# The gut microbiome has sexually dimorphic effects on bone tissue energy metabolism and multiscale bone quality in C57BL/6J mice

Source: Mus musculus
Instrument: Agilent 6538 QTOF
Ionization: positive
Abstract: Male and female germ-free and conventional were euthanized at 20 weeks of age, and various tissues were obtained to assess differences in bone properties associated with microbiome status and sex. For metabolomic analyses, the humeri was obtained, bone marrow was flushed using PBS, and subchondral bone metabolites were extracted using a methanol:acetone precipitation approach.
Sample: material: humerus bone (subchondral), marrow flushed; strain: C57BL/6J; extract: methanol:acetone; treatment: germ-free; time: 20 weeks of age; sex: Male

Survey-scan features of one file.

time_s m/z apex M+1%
251 718.826 8.5e3 -
251 582.856 7.9e3 -
251 640.812 6.8e3 -
251 786.816 6.4e3 -
251 870.783 6.2e3 -
252 640.354 2.0e4 64
252 174.934 8.0e3 -
252 282.043 7.0e3 -
252 514.872 6.9e3 -
252 650.843 6.7e3 -
252 802.797 6.2e3 -
254 104.104 1.8e6 5
254 250.196 2.2e5 14
254 206.170 2.2e5 12
254 100.109 1.7e5 8
254 272.178 3.0e4 -
254 232.149 1.3e4 -
254 258.896 1.1e4 -
254 141.134 9.9e3 -
255 294.221 1.0e5 15
255 316.206 5.5e4 -
255 222.164 4.6e4 -
255 348.176 3.5e4 25
255 338.247 3.1e4 -
255 132.075 3.0e4 -
255 244.148 2.7e4 -
255 176.035 2.4e4 -
255 192.010 1.9e4 -
255 122.923 1.9e4 -
255 139.121 1.5e4 -
255 716.441 1.4e4 65
255 360.232 1.3e4 -
255 312.033 9.8e3 -
255 240.241 7.0e3 -
255 116.106 6.3e3 -
256 332.198 2.5e5 16
256 288.174 1.3e5 13
256 266.193 7.4e4 -
256 310.218 6.7e4 15
256 304.147 3.2e4 -
